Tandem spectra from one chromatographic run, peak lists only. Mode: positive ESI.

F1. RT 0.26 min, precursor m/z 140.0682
• (93.0452 100)
• (121.0394 59)
• (95.0606 20)
• (94.0489 6)
• (81.0499 3)
• (95.0805 3)
• (122.0435 3)
• (123.0579 2)
• (111.0591 2)
• (93.0933 2)
• (95.0286 1)
• (93.0756 1)
• (97.0402 1)
• (96.0656 1)
• (113.0325 1)

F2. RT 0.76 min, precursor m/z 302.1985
• (245.1283 100)
• (217.1336 45)
• (200.1067 24)
• (178.0957 14)
• (172.1125 13)
• (187.1204 7)
• (169.0744 7)
• (287.1579 7)
• (175.0885 7)
• (120.0788 6)
• (218.1356 5)
• (162.0542 5)
• (91.0555 5)
• (192.1131 5)
• (159.1060 5)
• (114.0904 5)
• (132.0797 5)
• (199.1201 4)
• (130.0680 4)
• (123.1183 4)
• (246.1354 4)
• (186.1059 4)
• (185.0837 4)
• (184.1082 4)
• (98.0628 4)
• (110.0779 4)
• (159.0908 4)
• (216.1481 4)
• (158.0577 4)
• (195.0869 3)
• (213.0827 3)
• (84.0848 3)
• (137.0745 3)
• (159.0502 3)
• (135.0853 3)
• (212.0674 3)

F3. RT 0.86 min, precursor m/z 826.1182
• (622.0297 100)
• (188.0703 39)
• (623.0317 13)
• (205.0970 10)
• (189.0735 5)
• (146.0580 3)
• (624.0368 2)
• (540.0041 1)
• (227.0794 1)
• (558.0178 1)

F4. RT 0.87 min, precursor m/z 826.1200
• (622.0293 100)
• (188.0701 42)
• (623.0282 16)
• (205.0966 11)
• (540.0057 3)
• (189.0742 2)
• (624.0344 2)
• (146.0585 1)
• (206.1019 1)

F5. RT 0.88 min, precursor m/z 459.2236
• (211.1448 100)
• (193.1334 97)
• (194.1184 44)
• (176.1070 29)
• (188.0706 17)
• (212.1477 12)
• (112.0758 12)
• (148.0746 11)
• (146.0601 9)
• (195.1242 8)
• (255.1325 7)
• (205.0961 6)
• (189.0734 3)
• (177.1145 2)
• (175.1269 2)
• (207.1072 2)
• (148.1117 2)
• (182.1185 2)
• (159.0917 2)
• (142.0824 2)
• (256.1414 2)
• (386.1336 2)
• (212.1150 2)
• (164.1125 2)
• (213.1525 2)
• (196.0620 2)
• (196.1228 2)
• (165.1391 2)
• (150.1299 2)
• (198.0773 1)
• (284.1232 1)
• (160.1108 1)
• (270.1981 1)
• (296.1053 1)
• (114.0633 1)
• (235.0747 1)

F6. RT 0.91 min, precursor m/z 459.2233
• (193.1340 100)
• (211.1432 76)
• (194.1192 48)
• (188.0698 31)
• (176.1075 30)
• (148.0736 14)
• (112.0771 14)
• (195.1180 10)
• (164.1085 9)
• (255.1355 8)
• (212.1452 7)
• (120.0807 6)
• (146.0587 6)
• (130.0887 4)
• (100.0792 4)
• (189.0781 4)
• (190.0886 4)
• (267.1332 4)
• (375.1426 4)
• (144.0800 3)
• (195.0773 3)
• (304.1633 3)
• (124.0763 3)
• (165.1379 3)
• (441.2048 3)
• (167.0884 3)
• (110.0635 3)
• (210.0816 3)
• (178.1106 3)
• (138.0909 3)
• (182.1192 3)
• (216.0479 3)
• (361.0558 3)
• (266.1472 3)
• (217.0370 3)
• (442.1270 3)

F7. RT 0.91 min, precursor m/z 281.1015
• (136.0617 100)
• (162.0425 41)
• (137.0642 14)
• (119.0365 11)
• (137.0487 9)
• (151.0851 8)
• (84.0824 7)
• (235.1408 7)
• (163.0446 7)
• (183.1099 7)
• (168.1077 6)
• (279.1419 6)
• (166.0806 6)
• (120.0841 6)
• (109.0511 5)
• (180.1010 5)
• (121.1016 5)
• (100.0235 5)
• (181.0962 4)
• (154.0967 4)
• (279.0977 4)
• (225.1185 4)
• (94.0383 4)
• (130.0644 4)
• (189.1033 4)
• (195.1214 4)
• (124.1305 3)
• (107.0565 3)
• (184.0775 3)
• (159.0396 3)
• (219.0772 3)
• (176.0679 3)
• (218.1296 3)
• (240.0399 3)
• (243.1629 3)
• (153.1008 3)

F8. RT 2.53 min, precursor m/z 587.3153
• (301.0727 100)
• (302.0729 18)
• (269.1758 12)
• (216.0963 9)
• (215.1387 5)
• (237.1230 5)
• (228.1354 5)
• (226.0754 5)
• (319.0825 5)
• (187.0729 5)
• (213.1224 5)
• (199.0709 4)
• (248.1622 4)
• (556.3326 4)
• (370.2429 4)
• (311.1561 4)
• (227.0677 4)
• (290.1129 3)
• (325.1540 3)
• (500.1845 3)
• (141.0649 3)
• (355.1902 3)
• (276.1150 3)
• (105.0652 3)
• (205.1722 3)
• (200.0995 3)
• (446.2149 3)
• (382.1127 3)
• (561.2947 3)
• (364.7316 3)
• (304.0855 3)
• (414.2550 3)
• (270.1768 3)
• (434.2382 3)
• (101.0734 3)
• (355.1615 3)

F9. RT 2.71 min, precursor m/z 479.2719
• (143.1178 100)
• (171.1129 52)
• (187.0724 39)
• (129.1038 32)
• (201.0860 22)
• (136.0788 19)
• (244.1297 18)
• (228.1334 18)
• (258.1149 18)
• (86.0991 17)
• (197.1685 16)
• (147.1141 15)
• (226.1207 15)
• (116.0758 14)
• (141.1021 14)
• (159.0770 14)
• (120.0812 14)
• (110.0688 13)
• (181.1003 13)
• (209.0950 13)
• (431.2620 13)
• (151.0861 10)
• (157.0993 10)
• (294.1467 10)
• (299.1342 10)
• (237.0995 10)
• (227.0971 10)
• (261.1506 10)
• (325.1430 10)
• (288.1624 9)
• (300.1531 9)
• (209.1335 9)
• (223.1058 8)
• (166.0918 8)
• (228.1013 8)
• (273.0783 8)

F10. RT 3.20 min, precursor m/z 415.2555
• (201.1231 100)
• (147.1139 63)
• (229.1183 54)
• (215.1383 49)
• (197.1287 37)
• (260.1965 32)
• (185.1647 22)
• (120.0792 19)
• (202.1263 18)
• (129.1035 17)
• (102.0542 17)
• (213.1574 17)
• (86.0989 16)
• (229.1560 15)
• (130.0883 13)
• (359.2624 13)
• (296.1373 12)
• (110.0718 12)
• (213.0994 12)
• (84.0831 12)
• (116.0696 12)
• (308.1729 11)
• (328.1909 11)
• (173.1277 11)
• (293.1729 10)
• (148.1149 10)
• (243.1373 10)
• (235.1173 9)
• (264.1844 9)
• (261.1976 9)
• (130.0627 9)
• (155.0815 9)
• (211.1172 9)
• (183.1483 8)
• (296.0922 8)
• (253.1028 8)

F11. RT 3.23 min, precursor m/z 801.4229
• (801.4188 100)
• (129.1024 51)
• (271.0629 37)
• (372.2245 31)
• (273.1550 27)
• (218.1485 25)
• (374.2474 21)
• (501.2718 17)
• (272.0643 15)
• (354.2090 12)
• (588.3323 12)
• (229.1230 12)
• (316.1162 12)
• (228.1356 11)
• (183.1514 11)
• (489.2639 11)
• (571.3170 10)
• (669.3287 10)
• (355.2151 10)
• (186.1220 9)
• (84.0847 9)
• (227.0994 9)
• (571.2299 9)
• (201.1268 9)
• (167.0786 9)
• (703.3738 9)
• (492.1797 9)
• (502.2657 9)
• (187.1115 9)
• (616.2922 8)
• (415.1952 8)
• (372.2605 8)
• (187.1269 8)
• (728.3649 8)
• (384.1895 8)
• (403.1554 8)

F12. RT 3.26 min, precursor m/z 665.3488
• (229.1181 100)
• (201.1252 93)
• (344.1438 86)
• (218.1521 61)
• (173.1283 49)
• (415.1833 42)
• (374.2399 38)
• (387.1497 31)
• (316.1134 29)
• (316.1539 28)
• (215.1021 27)
• (245.0741 26)
• (147.1155 26)
• (387.1881 24)
• (202.1268 22)
• (489.2641 22)
• (136.0755 20)
• (183.1092 20)
• (187.0731 20)
• (286.1414 20)
• (129.1044 19)
• (486.2537 19)
• (171.1145 18)
• (233.0930 17)
• (416.1917 17)
• (251.1070 16)
• (226.1212 16)
• (120.0844 15)
• (514.2496 15)
• (283.1711 13)
• (500.2336 13)
• (329.1486 13)
• (399.2281 13)
• (169.0947 13)
• (84.0835 12)
• (173.0582 12)

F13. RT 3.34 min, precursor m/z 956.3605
• (845.3597 100)
• (846.3614 44)
• (956.3638 39)
• (672.2587 14)
• (671.2586 13)
• (847.3639 13)
• (234.1458 12)
• (770.3278 11)
• (173.0947 10)
• (159.0833 10)
• (543.2901 9)
• (472.2683 9)
• (868.7997 9)
• (204.0821 9)
• (948.8547 9)
• (947.3447 8)
• (232.1006 8)
• (946.8792 8)
• (517.2644 8)
• (953.9611 8)
• (84.0468 7)
• (686.1971 7)
• (207.0621 7)
• (193.0741 7)
• (854.2825 7)
• (138.0518 7)
• (864.2517 7)
• (939.3535 7)
• (147.1164 7)
• (331.0842 7)
• (110.0725 7)
• (203.0972 7)
• (299.1285 7)
• (573.1260 7)
• (734.2859 7)
• (517.1854 7)

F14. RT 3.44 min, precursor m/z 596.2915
• (200.1389 100)
• (212.1026 45)
• (120.0815 35)
• (183.1115 33)
• (201.1248 29)
• (381.2082 26)
• (147.1116 26)
• (129.1010 25)
• (155.1180 25)
• (211.1075 25)
• (228.1322 25)
• (285.1340 21)
• (159.0882 20)
• (101.0734 18)
• (257.1350 17)
• (284.1163 17)
• (172.0723 15)
• (166.0862 15)
• (425.7121 15)
• (216.1322 14)
• (327.1403 14)
• (130.0817 14)
• (398.1815 14)
• (138.0633 13)
• (258.1188 13)
• (141.0984 13)
• (110.0702 12)
• (156.1178 12)
• (136.0725 12)
• (326.1333 12)
• (173.1304 12)
• (162.0177 12)
• (294.1809 12)
• (289.1417 11)
• (469.2008 11)
• (309.1117 11)

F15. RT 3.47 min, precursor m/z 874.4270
• (282.1772 100)
• (201.1220 71)
• (183.1107 64)
• (463.2524 58)
• (136.0740 57)
• (300.1913 50)
• (173.1270 41)
• (376.2230 38)
• (235.1412 32)
• (263.1361 32)
• (233.1279 30)
• (435.2541 29)
• (364.1855 26)
• (874.4155 22)
• (318.1781 21)
• (277.1542 19)
• (301.1932 18)
• (548.3387 18)
• (447.2304 17)
• (610.2807 17)
• (261.1566 17)
• (345.1512 17)
• (544.2435 16)
• (350.1329 15)
• (711.3134 15)
• (330.1617 15)
• (227.0992 15)
• (283.1826 14)
• (477.2701 14)
• (173.0902 14)
• (254.1788 13)
• (278.1564 13)
• (464.2527 13)
• (465.1844 13)
• (526.2200 12)
• (394.1592 12)

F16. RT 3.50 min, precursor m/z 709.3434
• (323.1303 100)
• (699.8307 67)
• (159.0897 36)
• (228.1314 34)
• (700.3313 33)
• (212.1004 30)
• (209.0918 25)
• (234.1396 23)
• (550.2585 22)
• (120.0819 22)
• (551.2438 21)
• (208.1046 20)
• (436.2078 20)
• (136.0734 20)
• (408.2190 19)
• (183.1126 18)
• (324.1314 18)
• (129.1014 18)
• (475.2773 17)
• (207.1069 17)
• (343.1544 16)
• (381.2063 16)
• (700.8437 16)
• (201.1191 15)
• (398.1715 15)
• (181.0939 13)
• (301.1298 13)
• (200.1396 13)
• (180.1106 12)
• (470.2068 12)
• (638.3253 12)
• (277.1167 12)
• (173.1267 11)
• (199.1078 10)
• (211.1044 10)
• (229.1528 10)

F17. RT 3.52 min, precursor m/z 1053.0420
• (428.2418 100)
• (1053.0394 98)
• (228.1288 59)
• (475.2801 49)
• (527.3119 40)
• (329.1754 35)
• (201.1194 33)
• (248.1549 31)
• (282.1739 30)
• (640.3917 29)
• (327.2006 25)
• (863.4672 23)
• (762.4170 23)
• (429.2428 22)
• (574.3411 21)
• (528.3098 19)
• (200.1345 18)
• (755.4163 17)
• (410.2343 17)
• (476.2810 17)
• (317.2119 15)
• (173.1250 15)
• (541.3242 15)
• (183.1061 14)
• (509.3026 14)
• (675.3889 14)
• (283.1813 13)
• (499.3141 13)
• (101.0702 12)
• (510.2947 12)
• (1044.0323 11)
• (1044.5266 11)
• (300.1834 11)
• (575.3464 11)
• (341.2158 10)
• (229.1326 10)

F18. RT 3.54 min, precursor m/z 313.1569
• (294.0447 100)
• (276.0342 63)
• (281.0397 30)
• (149.0554 21)
• (224.0393 17)
• (248.0422 15)
• (110.0713 14)
• (270.0513 14)
• (196.0493 13)
• (277.0402 13)
• (295.0496 13)
• (252.0356 12)
• (129.0685 11)
• (254.0376 11)
• (130.0615 10)
• (266.0509 10)
• (195.1020 9)
• (174.0199 8)
• (222.0549 8)
• (145.0969 7)
• (150.0607 7)
• (211.0748 7)
• (241.1941 7)
• (154.0499 6)
• (269.1090 6)
• (160.0937 6)
• (111.0714 6)
• (227.0393 6)
• (103.0554 6)
• (216.9894 6)
• (116.0585 6)
• (125.1160 6)
• (249.0483 6)
• (295.1970 6)
• (241.1041 6)
• (253.1353 5)

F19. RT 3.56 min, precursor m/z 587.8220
• (187.1414 100)
• (215.1367 48)
• (260.1916 36)
• (229.0924 31)
• (136.0718 26)
• (120.0783 24)
• (86.0991 24)
• (171.1124 21)
• (147.1105 21)
• (156.0736 20)
• (394.1423 19)
• (183.1082 19)
• (301.1534 18)
• (325.1484 18)
• (251.1418 18)
• (201.1205 18)
• (344.1135 18)
• (110.0693 17)
• (344.1315 17)
• (267.1432 16)
• (303.1753 16)
• (542.2866 16)
• (173.1258 16)
• (159.0742 15)
• (188.1416 15)
• (343.1649 15)
• (585.3348 14)
• (177.0539 14)
• (457.1944 14)
• (351.0784 14)
• (230.0782 14)
• (104.0562 13)
• (166.0818 13)
• (272.1585 13)
• (438.2632 13)
• (141.0654 13)

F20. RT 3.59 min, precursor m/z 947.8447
• (845.3572 100)
• (846.3596 33)
• (847.3530 17)
• (228.1352 12)
• (748.3184 12)
• (671.2569 11)
• (672.2466 11)
• (423.1762 9)
• (369.2091 9)
• (908.2516 9)
• (312.1535 8)
• (201.0877 8)
• (672.3062 8)
• (945.9999 8)
• (927.9489 8)
• (371.1907 8)
• (848.3542 7)
• (364.1485 7)
• (136.0725 7)
• (252.0986 7)
• (459.2492 7)
• (470.1841 7)
• (595.3454 7)
• (672.2108 7)
• (423.6920 7)
• (230.1114 6)
• (471.1815 6)
• (723.9976 6)
• (879.7547 6)
• (339.1699 6)
• (546.2046 6)
• (352.0905 6)
• (763.3561 6)
• (164.0918 6)
• (829.3179 6)
• (170.1404 6)

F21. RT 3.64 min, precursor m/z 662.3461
• (295.0953 100)
• (296.0992 21)
• (267.0999 20)
• (201.1219 17)
• (187.1070 16)
• (191.1164 15)
• (313.1078 9)
• (120.0811 8)
• (136.0772 6)
• (348.1598 6)
• (171.1115 6)
• (277.0855 5)
• (249.0908 5)
• (175.1210 5)
• (314.1143 5)
• (159.0903 5)
• (229.1205 4)
• (185.1636 4)
• (229.1529 4)
• (659.3975 4)
• (387.0748 4)
• (263.1316 4)
• (296.1599 4)
• (185.1345 3)
• (271.0994 3)
• (181.0477 3)
• (285.1139 3)
• (215.1398 3)
• (235.1048 3)
• (315.1983 3)
• (268.1094 3)
• (294.2152 3)
• (230.1192 3)
• (411.2155 3)
• (274.1342 3)
• (187.1470 3)

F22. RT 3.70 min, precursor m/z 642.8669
• (295.1389 100)
• (211.1441 66)
• (312.1876 59)
• (255.1420 52)
• (212.1025 51)
• (294.1797 46)
• (136.0726 46)
• (199.1063 43)
• (296.1268 42)
• (313.1539 39)
• (187.1407 38)
• (486.3020 38)
• (181.0956 37)
• (409.2200 37)
• (175.1208 35)
• (272.1733 31)
• (233.1296 31)
• (229.1558 30)
• (278.1102 30)
• (160.0998 29)
• (195.0753 29)
• (254.1140 27)
• (110.0697 27)
• (197.1276 26)
• (86.0992 26)
• (381.2133 24)
• (277.1317 24)
• (457.2465 23)
• (283.1372 23)
• (348.7187 23)
• (279.0941 21)
• (589.3059 21)
• (426.2382 21)
• (137.0828 21)
• (137.0610 20)
• (166.0608 19)

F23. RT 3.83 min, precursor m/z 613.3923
• (316.1857 100)
• (185.1285 24)
• (185.0913 23)
• (219.1325 13)
• (157.1321 13)
• (317.1883 11)
• (136.0752 10)
• (110.0731 9)
• (157.1004 9)
• (429.2727 9)
• (120.0823 9)
• (298.2139 6)
• (216.0986 6)
• (326.1681 6)
• (183.1132 6)
• (158.0987 5)
• (211.1416 5)
• (261.1620 5)
• (295.1546 4)
• (367.1582 4)
• (281.1180 4)
• (430.2726 4)
• (175.1213 4)
• (186.0871 4)
• (333.0615 4)
• (318.1139 4)
• (318.1914 4)
• (464.2311 4)
• (186.1348 4)
• (166.0853 4)
• (213.1194 4)
• (177.1074 4)
• (203.1025 4)
• (156.0802 4)
• (177.0522 3)
• (475.1662 3)

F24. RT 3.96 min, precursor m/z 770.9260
• (143.1192 100)
• (171.1122 87)
• (414.1981 69)
• (272.1272 65)
• (513.2668 64)
• (399.2053 42)
• (343.1600 41)
• (315.1289 39)
• (300.1400 38)
• (515.2996 38)
• (512.2914 30)
• (314.1713 30)
• (244.0948 28)
• (371.2141 26)
• (514.7961 26)
• (169.1344 24)
• (270.1775 23)
• (315.1654 23)
• (386.1964 23)
• (485.2677 22)
• (197.1272 20)
• (630.3830 20)
• (297.1552 20)
• (129.1016 20)
• (325.1494 20)
• (136.0780 18)
• (169.0974 18)
• (385.2101 18)
• (712.3624 17)
• (388.2589 17)
• (218.1523 17)
• (317.2144 17)
• (299.1684 16)
• (303.1695 16)
• (468.2482 15)
• (186.1286 15)

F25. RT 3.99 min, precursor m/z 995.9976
• (215.1389 100)
• (326.1742 19)
• (120.0788 19)
• (227.1043 17)
• (173.1299 17)
• (216.1422 15)
• (201.1257 12)
• (892.4489 7)
• (136.0748 7)
• (343.1992 6)
• (245.1263 6)
• (945.9639 5)
• (325.1906 5)
• (128.1063 5)
• (518.2910 5)
• (327.1729 4)
• (199.1084 4)
• (86.0972 4)
• (526.2842 4)
• (208.1140 4)
• (331.1347 4)
• (153.1077 4)
• (321.2247 4)
• (365.2207 3)
• (427.2195 3)
• (540.2934 3)
• (994.4319 3)
• (301.1178 3)
• (329.1494 3)
• (663.3368 3)
• (941.7395 3)
• (991.7456 3)
• (593.3139 3)
• (263.1388 3)
• (275.2068 3)
• (213.1584 3)

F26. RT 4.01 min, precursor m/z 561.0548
• (169.0971 100)
• (143.1182 87)
• (129.1023 61)
• (215.1008 59)
• (272.1237 59)
• (300.1394 53)
• (171.1135 51)
• (243.1327 51)
• (315.1685 45)
• (314.1724 43)
• (244.0940 41)
• (203.1203 41)
• (343.1624 39)
• (201.0870 34)
• (218.1518 34)
• (297.1560 31)
• (185.1660 31)
• (244.1289 31)
• (414.1985 30)
• (399.2032 30)
• (215.1393 29)
• (200.1400 29)
• (203.0858 28)
• (386.2047 27)
• (141.1010 27)
• (187.1065 26)
• (213.1597 25)
• (315.1310 25)
• (461.2680 22)
• (226.1171 21)
• (187.0699 20)
• (173.0577 18)
• (104.0557 18)
• (197.1293 16)
• (169.1354 16)
• (175.0905 16)

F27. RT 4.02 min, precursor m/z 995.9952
• (215.1389 100)
• (204.0872 33)
• (235.1173 26)
• (961.5098 25)
• (173.1267 23)
• (874.4808 21)
• (227.1011 20)
• (532.3244 20)
• (457.1550 18)
• (645.4069 18)
• (790.8625 16)
• (175.1208 16)
• (207.1240 16)
• (326.1704 16)
• (760.4337 14)
• (126.0545 14)
• (791.3694 13)
• (136.0751 13)
• (201.1223 13)
• (288.2014 13)
• (993.4206 12)
• (216.1433 12)
• (157.1317 11)
• (646.4203 10)
• (962.5226 10)
• (226.1159 9)
• (342.1290 9)
• (159.0892 9)
• (110.0723 9)
• (120.0781 9)
• (276.1320 9)
• (401.2856 8)
• (963.5121 8)
• (138.0535 8)
• (185.1272 8)
• (166.0622 8)

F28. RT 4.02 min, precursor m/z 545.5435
• (499.3507 100)
• (420.1542 76)
• (500.3593 53)
• (110.0728 28)
• (358.1516 19)
• (481.3397 17)
• (527.3152 17)
• (258.1483 16)
• (421.1519 16)
• (239.0902 14)
• (501.3477 13)
• (201.1279 13)
• (171.1137 13)
• (180.0982 12)
• (543.3354 12)
• (136.0795 11)
• (84.0809 11)
• (156.0795 10)
• (177.0565 10)
• (129.1056 10)
• (213.0792 10)
• (528.3085 10)
• (359.1529 10)
• (195.0999 9)
• (159.0891 9)
• (201.0994 9)
• (241.0784 9)
• (276.1458 9)
• (374.1465 9)
• (223.1143 9)
• (140.0844 9)
• (278.0781 8)
• (463.2983 8)
• (483.3450 8)
• (286.0918 8)
• (338.1940 8)

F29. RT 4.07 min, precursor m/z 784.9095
• (244.0919 100)
• (357.1742 41)
• (244.1668 16)
• (729.3693 13)
• (245.0933 11)
• (371.1897 10)
• (470.2649 10)
• (216.0971 9)
• (430.2238 9)
• (86.0978 9)
• (300.1525 8)
• (133.0652 7)
• (120.0815 7)
• (273.1250 7)
• (110.0736 7)
• (227.0636 7)
• (571.2661 7)
• (315.1990 7)
• (656.3340 6)
• (129.1020 6)
• (529.2904 5)
• (213.1604 5)
• (358.1763 5)
• (237.1324 5)
• (228.1761 5)
• (344.1506 5)
• (425.2396 5)
• (199.1794 5)
• (143.0833 5)
• (413.2385 5)
• (136.0744 5)
• (449.1828 5)
• (228.1421 5)
• (229.1192 5)
• (159.0808 5)
• (147.0407 5)

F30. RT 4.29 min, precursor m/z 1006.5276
• (1006.5264 100)
• (327.1996 68)
• (689.3560 44)
• (875.4348 31)
• (262.1173 29)
• (858.4182 25)
• (672.3334 25)
• (588.3082 23)
• (474.2662 22)
• (690.3564 20)
• (446.2738 19)
• (671.3503 18)
• (234.1216 18)
• (857.4186 17)
• (477.2085 17)
• (571.2823 16)
• (989.5102 15)
• (376.1586 15)
• (876.4437 14)
• (654.3204 14)
• (847.4404 14)
• (159.0900 13)
• (363.1659 13)
• (988.5189 13)
• (990.5058 12)
• (185.1604 12)
• (533.2762 12)
• (265.1534 12)
• (318.1768 11)
• (515.2617 11)
• (328.2033 11)
• (859.4130 11)
• (572.2851 10)
• (673.3531 10)
• (644.3365 10)
• (213.1576 9)

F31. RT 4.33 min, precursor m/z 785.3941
• (136.0738 100)
• (235.1438 91)
• (263.1378 62)
• (333.1864 33)
• (129.1020 26)
• (120.0802 26)
• (392.1776 26)
• (447.2368 25)
• (159.0930 24)
• (236.1458 21)
• (201.0830 20)
• (316.1497 19)
• (546.3057 19)
• (448.2314 17)
• (264.1443 17)
• (230.1118 17)
• (414.2127 16)
• (773.4227 16)
• (463.2191 15)
• (256.1115 14)
• (137.0767 14)
• (415.2159 14)
• (201.1267 14)
• (173.0898 13)
• (197.1281 13)
• (301.1485 13)
• (387.1969 12)
• (458.1851 12)
• (200.1370 12)
• (421.1385 12)
• (659.3772 12)
• (171.0664 12)
• (228.1307 11)
• (324.2237 11)
• (130.0637 11)
• (221.1096 11)

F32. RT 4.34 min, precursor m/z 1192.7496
• (423.1779 100)
• (845.3497 64)
• (423.6762 43)
• (846.3551 34)
• (215.1348 20)
• (671.2495 19)
• (336.1342 18)
• (847.3508 13)
• (86.0965 13)
• (424.1884 12)
• (159.0886 11)
• (130.0639 11)
• (199.1814 10)
• (414.6645 10)
• (326.1619 9)
• (258.1077 8)
• (770.3274 8)
• (956.3599 7)
• (748.3120 7)
• (424.6931 7)
• (120.0791 7)
• (375.1076 7)
• (317.1527 7)
• (229.1341 6)
• (161.0984 6)
• (1189.0304 6)
• (741.3622 6)
• (749.2999 6)
• (177.0587 6)
• (507.0990 6)
• (179.0689 6)
• (259.0888 6)
• (169.0670 6)
• (229.0888 5)
• (293.1065 5)
• (207.0661 5)

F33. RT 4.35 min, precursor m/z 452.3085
• (452.3087 100)
• (110.0719 44)
• (156.0761 33)
• (406.3030 27)
• (407.2996 7)
• (408.3127 6)
• (112.0882 6)
• (391.2824 4)
• (199.1459 3)
• (109.1002 3)
• (137.0575 3)
• (145.0989 3)
• (136.0737 3)
• (121.1051 3)
• (177.0461 3)
• (151.1119 3)
• (409.3252 3)
• (154.0859 3)
• (207.1095 3)
• (180.1018 3)
• (212.1496 3)
• (450.2961 2)
• (239.1469 2)
• (189.1225 2)
• (138.0715 2)
• (271.2021 2)
• (434.2894 2)
• (252.1649 2)
• (382.1848 2)
• (415.0752 2)
• (200.1530 2)
• (415.3507 2)
• (210.1339 2)
• (234.1452 2)
• (177.1284 2)
• (132.0750 2)

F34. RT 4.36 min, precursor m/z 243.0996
• (123.0442 100)
• (133.0632 99)
• (105.0700 88)
• (107.0494 64)
• (115.0534 21)
• (134.0695 21)
• (103.0558 20)
• (106.0725 13)
• (149.0603 11)
• (137.0577 10)
• (132.0517 8)
• (95.0476 7)
• (131.0426 7)
• (108.0520 6)
• (121.0647 6)
• (124.0457 4)
• (116.0600 4)
• (91.0557 3)
• (135.0690 3)
• (104.0595 3)
• (166.0717 3)
• (141.0576 3)
• (79.0527 3)
• (150.0569 3)
• (143.0819 3)
• (134.0338 3)
• (119.0473 3)
• (91.0710 3)
• (188.0829 3)
• (186.1277 3)
• (207.1368 3)
• (105.0982 2)
• (177.1286 2)
• (189.0907 2)
• (215.8562 2)
• (155.0595 2)

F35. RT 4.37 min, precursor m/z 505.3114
• (353.2433 100)
• (371.2540 63)
• (187.1463 62)
• (354.2510 56)
• (114.0527 44)
• (175.1470 40)
• (185.1299 40)
• (307.2373 33)
• (199.1467 33)
• (197.1320 30)
• (243.1342 29)
• (467.3131 29)
• (335.2312 28)
• (161.1341 27)
• (245.1511 26)
• (201.1234 26)
• (411.2481 26)
• (171.1120 25)
• (439.3133 25)
• (390.2787 24)
• (215.1392 23)
• (213.1589 23)
• (219.1334 23)
• (233.1543 22)
• (173.1302 22)
• (147.1156 21)
• (389.2676 21)
• (468.3137 20)
• (237.1634 20)
• (271.1676 20)
• (293.2196 19)
• (211.1467 19)
• (146.1032 19)
• (201.1627 19)
• (320.1828 19)
• (487.3105 18)

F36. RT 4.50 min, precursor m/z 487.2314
• (371.2539 100)
• (353.2435 52)
• (372.2550 24)
• (335.2346 13)
• (354.2465 10)
• (259.1664 9)
• (245.1519 8)
• (159.1162 6)
• (157.0996 5)
• (145.0993 5)
• (336.2404 5)
• (225.1612 5)
• (243.1717 5)
• (215.1399 4)
• (171.1150 4)
• (283.2029 4)
• (185.1271 4)
• (199.1466 3)
• (227.1407 3)
• (229.1544 3)
• (301.2159 3)
• (252.1863 3)
• (187.1473 3)
• (183.1145 3)
• (197.1293 3)
• (175.1446 3)
• (373.2613 3)
• (211.1462 3)
• (213.1579 3)
• (253.1940 2)
• (173.1323 2)
• (317.2219 2)
• (169.0982 2)
• (311.1952 2)
• (205.1206 2)
• (119.0842 2)

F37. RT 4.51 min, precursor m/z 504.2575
• (371.2535 100)
• (353.2440 45)
• (372.2565 30)
• (323.0874 16)
• (114.0559 12)
• (335.2357 11)
• (351.0811 9)
• (354.2503 8)
• (169.0989 7)
• (159.1142 6)
• (175.1460 6)
• (173.1288 6)
• (373.2580 6)
• (201.1611 5)
• (355.2579 5)
• (295.2074 5)
• (187.1460 5)
• (201.1231 5)
• (197.1311 5)
• (157.0997 5)
• (203.1423 5)
• (189.1241 5)
• (259.1710 5)
• (171.1138 5)
• (261.1808 4)
• (145.0981 4)
• (205.1172 4)
• (193.1191 4)
• (293.2128 4)
• (245.1514 4)
• (213.1594 4)
• (424.3022 4)
• (177.1271 4)
• (219.1366 4)
• (217.1570 4)
• (317.2191 4)

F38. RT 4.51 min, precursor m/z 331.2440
• (315.0470 100)
• (270.0486 26)
• (316.0521 25)
• (302.0455 11)
• (149.0573 11)
• (258.0498 10)
• (301.0296 8)
• (287.0517 6)
• (273.0355 5)
• (299.0504 5)
• (317.0542 5)
• (121.0992 4)
• (117.0665 4)
• (105.0354 4)
• (329.1917 4)
• (145.0992 4)
• (131.0884 3)
• (150.0621 3)
• (242.0632 3)
• (175.1449 3)
• (197.1337 3)
• (94.0558 3)
• (182.1017 3)
• (234.0761 3)
• (91.0527 2)
• (318.0607 2)
• (189.1091 2)
• (241.0687 2)
• (175.0771 2)
• (149.1301 2)
• (175.1109 2)
• (105.0733 2)
• (223.1543 2)
• (139.0753 2)
• (151.0733 2)
• (208.0421 2)

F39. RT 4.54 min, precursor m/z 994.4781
• (373.2711 100)
• (408.3047 33)
• (355.2604 31)
• (389.2661 20)
• (429.2527 19)
• (734.8443 16)
• (374.2775 16)
• (159.0873 15)
• (129.1006 15)
• (136.0765 15)
• (733.8508 14)
• (782.5593 14)
• (504.3247 13)
• (447.2197 13)
• (201.1227 12)
• (228.1744 12)
• (110.0718 12)
• (120.0799 12)
• (156.0697 11)
• (406.2918 11)
• (506.1769 11)
• (627.3159 11)
• (330.1364 11)
• (216.0964 10)
• (648.2856 10)
• (319.1693 10)
• (138.0567 10)
• (371.2597 10)
• (413.2635 10)
• (300.1508 10)
• (243.1306 10)
• (255.1597 10)
• (488.2899 10)
• (981.4255 10)
• (356.2679 10)
• (526.2839 10)

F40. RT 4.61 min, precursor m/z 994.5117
• (373.2698 100)
• (355.2593 43)
• (408.3071 26)
• (374.2729 26)
• (356.2636 11)
• (391.2815 10)
• (781.5551 6)
• (409.3082 6)
• (506.2736 5)
• (426.3151 5)
• (375.2763 3)
• (782.5576 3)
• (413.2627 3)
• (799.5683 3)
• (879.5231 3)
• (392.2858 2)
• (357.2649 1)
• (880.5201 1)
• (800.5684 1)
• (507.2799 1)
• (431.2696 1)
• (427.3192 1)

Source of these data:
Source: Mus musculus
MS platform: impact
Material: caecum tissue
Method: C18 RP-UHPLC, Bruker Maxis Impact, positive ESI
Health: healthy
Extract: methanol-water (1:1)
Title: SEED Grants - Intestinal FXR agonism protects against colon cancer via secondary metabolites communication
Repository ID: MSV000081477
